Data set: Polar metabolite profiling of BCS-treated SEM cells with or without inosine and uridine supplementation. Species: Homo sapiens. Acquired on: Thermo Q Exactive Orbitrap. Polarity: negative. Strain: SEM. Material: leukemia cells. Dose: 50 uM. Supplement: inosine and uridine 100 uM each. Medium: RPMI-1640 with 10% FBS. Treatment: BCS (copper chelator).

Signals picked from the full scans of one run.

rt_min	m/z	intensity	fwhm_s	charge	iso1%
12.05	378.048	1.4e5	13	-	-
12.05	198.020	1.2e5	12	-	-
12.05	99.020	8.1e4	11	-	-
12.05	128.000	6.3e4	35	-	-
12.07	251.041	1.5e5	21	-	-
12.07	249.025	1.2e5	11	-	-
12.07	181.993	1.1e5	26	-	-
12.07	189.041	9.5e4	27	-	-
12.07	129.040	9.3e4	35	-	-
12.07	355.052	8.1e4	8	-	-
12.08	214.986	5.4e5	31	-	-
12.08	153.992	4.8e5	18	-	-
12.08	383.046	3.5e5	21	-	-
12.08	449.057	2.2e5	21	-	-
12.08	479.068	1.9e5	42	-	-
12.08	372.971	1.4e5	5	-	-
12.08	236.998	1.4e5	13	-	-
12.08	201.041	1.2e5	15	-	-
12.08	402.994	1.0e5	9	-	-
12.08	188.983	8.6e4	43	-	-
12.08	146.026	6.5e4	15	-	-
12.10	76.970	3.8e5	277	-	-
12.10	390.981	1.6e5	19	-	-
12.10	153.021	1.1e5	14	-	-
12.10	203.020	1.0e5	10	-	-
12.10	293.051	8.2e4	7	-	-
12.10	168.031	8.0e4	8	-	-
12.12	389.073	1.2e5	5	-	-
12.12	516.965	1.1e5	23	-	-
12.12	213.977	9.3e4	5	-	-
12.12	454.092	6.9e4	18	-	-
12.14	523.075	8.1e4	13	-	-
12.14	278.999	7.6e4	11	-	-
12.14	193.036	6.3e4	7	-	-
12.14	365.975	5.6e4	11	-	-
12.16	261.025	4.2e5	20	1	13
12.16	141.021	1.7e5	30	-	-
12.16	134.995	1.3e5	21	-	-
12.16	461.903	7.5e4	19	-	-
12.16	297.083	7.2e4	14	-	-
12.16	346.042	6.4e4	6	-	-
12.16	251.971	6.1e4	13	-	-
12.16	161.047	5.6e4	50	-	-
12.18	512.955	2.0e5	23	-	-
12.18	293.015	1.7e5	21	-	-
12.18	286.919	1.2e5	20	-	-
12.18	170.996	8.1e4	14	-	-
12.18	235.046	7.9e4	26	-	-
12.18	136.005	6.8e4	43	-	-
12.18	259.977	6.6e4	32	-	-
12.18	169.989	4.8e4	11	-	-
12.20	138.021	8.8e5	113	-	-
12.20	99.009	7.2e5	15	-	-
12.20	426.057	5.3e5	33	-	-
12.20	158.995	1.5e5	13	-	-
12.20	161.037	6.8e4	13	-	-
12.20	565.101	6.3e4	8	-	-
12.20	449.037	5.3e4	6	-	-
12.20	185.083	4.8e4	20	-	-
12.20	171.001	4.3e4	55	-	-
12.20	183.001	3.7e4	10	-	-
12.20	166.052	3.6e4	14	-	-
12.22	341.073	2.8e5	15	-	-
12.22	467.048	1.1e5	36	-	-
12.22	116.000	5.7e4	19	-	-
12.22	150.021	5.7e4	68	-	-
12.22	497.078	5.0e4	66	-	-
12.24	539.069	1.8e5	17	-	-
12.24	323.062	1.4e5	14	-	-
12.24	198.063	1.0e5	12	-	-
12.24	452.076	8.7e4	22	-	-
12.24	437.057	6.8e4	12	-	-
12.24	88.040	5.5e4	23	-	-
12.24	359.025	5.1e4	8	-	-
12.24	221.031	4.6e4	12	-	-
12.24	236.933	4.2e4	13	-	-
12.26	216.015	1.0e6	23	-	-
12.26	87.009	6.5e5	18	-	-
12.26	474.897	9.9e4	27	-	-
12.26	100.012	4.8e4	58	-	-
12.28	513.958	5.0e4	16	-	-
12.28	584.092	4.9e4	20	-	-
12.28	288.917	4.8e4	12	-	-
12.28	467.067	3.4e4	14	-	-
12.30	426.937	4.5e5	56	1	17
12.30	381.031	1.0e5	16	-	-
12.30	371.025	7.8e4	29	-	-
12.30	124.018	6.7e4	35	-	-
12.30	138.966	5.0e4	18	-	-
12.30	94.030	4.8e4	14	-	-
12.30	379.052	4.5e4	22	-	-
12.30	221.155	3.7e4	8	-	-
12.30	490.874	3.6e4	8	-	-
12.30	403.052	3.2e4	10	-	-
12.32	112.990	4.6e5	130	-	-
12.32	172.026	3.2e5	37	-	-
12.32	353.036	1.1e5	17	-	-
12.32	116.008	4.3e4	7	-	-
12.32	265.056	3.6e4	11	-	-
12.34	579.028	2.1e5	14	-	-
